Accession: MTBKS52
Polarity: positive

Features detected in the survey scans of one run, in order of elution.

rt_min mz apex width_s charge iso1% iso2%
0.70 151.960 1.4e1 3 - - -
0.70 646.816 1.0e1 4 - - -
0.71 256.948 5.0e1 3 - - -
0.71 215.919 4.7e1 4 - - -
0.71 384.928 4.6e1 3 - - -
0.71 414.888 4.2e1 4 - - -
0.71 442.884 3.4e1 3 - - -
0.71 674.823 2.8e1 3 - - -
0.71 263.939 2.3e1 4 - - -
0.71 398.837 2.3e1 3 - - -
0.71 152.040 2.2e1 3 - - -
0.71 358.860 2.1e1 3 - - -
0.71 586.818 2.1e1 3 1 57 -
0.71 731.759 2.1e1 2 - - -
0.71 512.813 1.8e1 3 - - -
0.71 203.923 1.4e1 4 - - -
0.71 124.046 1.2e1 4 - - -
0.71 332.864 9.1e0 4 - - -
0.72 639.884 4.9e1 4 - - -
0.72 130.020 2.5e1 4 - - -
0.72 399.832 1.7e1 4 - - -
0.72 733.751 1.6e1 3 - - -
0.72 328.905 1.5e1 3 - - -
0.72 233.922 1.4e1 4 - - -
0.73 285.900 5.1e1 4 - - -
0.73 415.882 5.0e1 4 - - -
0.73 445.843 3.2e1 3 - - -
0.73 113.970 3.0e1 3 - - -
0.73 116.988 2.3e1 4 - - -
0.73 105.966 2.0e1 3 - - -
0.74 133.000 2.9e1 4 - - -
0.74 149.958 2.7e1 3 - - -
0.74 105.006 2.4e1 5 - - -
0.77 1031.530 5.1e1 3 - - -
0.77 846.632 5.0e1 4 - - -
0.78 1209.420 4.6e1 3 - - -
0.78 530.760 3.3e1 3 - - -
0.79 1125.468 4.8e1 3 - - -
0.79 720.618 4.7e1 3 - - -
0.79 999.529 4.6e1 3 - - -
0.79 1502.304 4.3e1 3 - - -
0.79 714.661 4.3e1 4 - - -
0.79 1546.274 4.2e1 2 - - -
0.79 1160.468 4.1e1 2 - - -
0.79 1293.399 3.8e1 2 - - -
0.79 1518.287 3.6e1 3 - - -
0.79 1127.458 4.7e1 3 - - -
0.79 1366.367 4.0e1 3 - - -
0.79 1336.370 3.9e1 2 - - -
0.79 1175.449 3.4e1 2 - - -
0.79 1628.290 2.9e1 4 - - -
0.85 120.071 4.4e1 3 - - -
0.86 176.108 3.1e1 4 - - -
0.86 482.966 2.3e1 3 - - -
0.86 322.967 2.0e1 5 - - -
0.87 118.088 3.6e1 3 - - -
0.87 177.070 2.4e1 3 - - -
0.87 285.017 1.9e1 4 - - -
0.87 221.034 1.6e1 4 - - -
0.88 203.059 3.3e1 3 - - -
0.90 564.220 3.0e1 3 - - -
0.93 462.184 3.7e1 4 - - -
0.93 120.069 2.5e1 5 - - -
0.94 115.042 4.4e1 3 - - -
0.94 1189.435 3.9e1 4 - - -
0.94 524.200 3.1e1 2 - - -
0.94 1741.570 2.2e1 3 - - -
0.95 1054.313 5.0e1 3 - - -
0.95 462.190 4.1e1 5 - - -
0.95 886.259 3.0e1 2 - - -
0.95 696.231 2.7e1 4 - - -
0.95 1921.116 2.7e1 3 - - -
0.95 1567.494 1.8e1 2 - - -
0.95 1038.344 1.6e1 3 - - -
0.96 883.759 5.1e1 3 2 78 -
0.96 134.052 5.1e1 10 - - -
0.96 1578.506 4.7e1 3 2 107 -
0.96 1080.283 4.7e1 4 - - -
0.96 491.187 4.3e1 5 - - -
0.96 618.241 3.0e1 3 - - -
0.96 1922.094 3.0e1 2 - - -
0.96 128.047 2.8e1 5 - - -
0.96 106.053 2.6e1 7 - - -
0.96 1225.887 2.2e1 3 - - -
0.96 1422.383 1.8e1 4 - - -
0.96 360.159 3.8e1 7 - - -
0.96 1067.324 3.6e1 4 - - -
0.96 219.103 3.5e1 4 - - -
0.97 366.115 4.4e1 7 - - -
0.97 577.117 3.8e1 8 - - -
0.97 414.049 3.1e1 5 - - -
0.97 354.106 1.9e1 6 - - -
0.98 134.047 4.1e1 6 - - -
0.98 414.061 3.9e1 6 - - -
0.98 799.149 3.4e1 3 - - -
0.98 397.045 3.2e1 3 - - -
0.98 777.134 3.1e1 6 - - -
0.98 1545.366 1.7e1 3 - - -
0.98 530.066 1.5e1 7 - - -
0.99 836.137 4.3e1 6 - - -
0.99 487.057 1.7e1 3 - - -
0.99 149.064 1.6e1 6 - - -
0.99 1581.291 1.5e1 3 - - -
0.99 1559.350 1.4e1 3 - - -
1.00 455.023 3.0e1 4 - - -
1.00 874.087 2.5e1 5 - - -
1.00 1141.245 2.0e1 3 - - -
1.00 1203.265 1.6e1 3 - - -
1.00 897.087 1.6e1 3 - - -
1.01 776.134 3.5e1 4 - - -
1.01 519.014 1.5e1 3 - - -
1.01 578.110 9.1e0 5 - - -
1.02 495.024 3.9e1 5 - - -
1.03 531.071 2.9e1 5 - - -
1.03 494.019 2.1e1 7 - - -
1.03 104.069 1.2e1 3 - - -
1.04 306.006 2.8e1 5 - - -
1.04 542.142 1.2e1 2 - - -
1.04 518.997 9.1e0 3 - - -
1.05 134.049 2.4e1 5 - - -
1.07 157.019 1.9e1 6 - - -
1.07 128.956 1.6e1 5 - - -
1.08 247.046 2.0e1 3 - - -
1.08 141.965 1.5e1 7 - - -
1.09 334.970 1.3e1 3 - - -
1.10 396.039 4.4e1 5 - - -
1.10 205.955 3.4e1 6 - - -
1.10 219.101 1.0e1 4 - - -
1.11 333.975 1.2e1 4 - - -
1.11 229.982 1.2e1 8 - - -
1.11 324.979 9.4e0 8 - - -
1.12 322.976 3.5e1 5 - - -
1.12 531.069 3.0e1 3 - - -
1.12 321.971 2.4e1 5 - - -
1.12 368.011 1.6e1 10 - - -
1.12 348.074 3.0e1 6 - - -
1.12 543.139 2.6e1 3 - - -
1.12 113.965 1.9e1 6 - - -
1.12 293.014 1.4e1 4 - - -
1.12 231.973 1.3e1 3 - - -
1.13 141.961 1.8e1 5 - - -
1.14 139.040 3.2e1 5 - - -
1.14 361.997 2.4e1 4 - - -
1.14 111.044 1.4e1 5 - - -
1.14 138.062 1.4e1 4 - - -
1.14 230.995 1.3e1 5 - - -
1.15 147.080 2.2e1 6 - - -
1.15 487.041 1.1e1 8 - - -
1.15 721.097 1.0e1 3 - - -
1.16 325.047 4.8e1 5 - - -
1.17 277.039 3.0e1 5 - - -
1.17 115.045 1.1e1 6 - - -
1.22 158.968 2.5e1 5 - - -
1.22 128.953 1.8e1 4 - - -
1.23 514.127 1.6e1 5 - - -
1.23 117.935 9.7e0 4 - - -
1.23 494.020 9.1e0 5 - - -
1.23 543.136 1.8e1 3 - - -
1.24 127.047 1.6e1 7 - - -
1.24 259.968 1.2e1 4 - - -
1.28 152.063 2.7e1 6 - - -
1.28 145.969 1.2e1 5 - - -
1.29 460.207 3.3e1 4 - - -
1.29 263.023 3.2e1 3 - - -
1.30 136.064 4.5e1 4 - - -
1.30 308.098 3.7e1 3 - - -
1.30 130.092 2.8e1 2 - - -
1.30 101.025 1.2e1 8 - - -
1.30 325.118 9.1e0 6 - - -
1.31 503.204 1.5e1 3 - - -
1.31 143.964 1.2e1 11 - - -
1.32 186.966 9.5e0 6 - - -
1.34 242.996 5.1e1 5 - - -
1.34 124.044 2.7e1 4 - - -
1.34 275.999 1.8e1 7 - - -
1.34 113.025 1.3e1 3 - - -
1.34 114.973 1.0e1 4 - - -
1.36 157.015 1.9e1 3 - - -
1.37 263.021 2.1e1 4 - - -
1.37 111.033 1.3e1 3 - - -
1.38 113.023 1.4e1 3 - - -
1.39 191.025 2.6e1 5 - - -
1.39 435.964 2.1e1 2 - - -
1.40 145.017 1.5e1 6 - - -
1.40 271.972 1.1e1 4 - - -
1.40 269.974 2.9e1 5 - - -
1.40 431.966 1.4e1 6 - - -
1.41 123.060 2.0e1 4 - - -
1.41 263.017 2.0e1 4 - - -
1.41 435.971 1.9e1 5 - - -
1.41 401.953 1.8e1 4 - - -
1.43 406.996 1.1e1 5 - - -
1.44 158.967 3.5e1 14 - - -
1.44 104.055 3.2e1 5 - - -
1.44 285.970 1.9e1 4 - - -
1.45 115.042 1.1e1 6 - - -
1.45 137.052 9.1e0 2 - - -
1.46 128.952 1.9e1 4 - - -
1.47 461.977 4.3e1 3 - - -
1.48 113.028 4.8e1 4 - - -
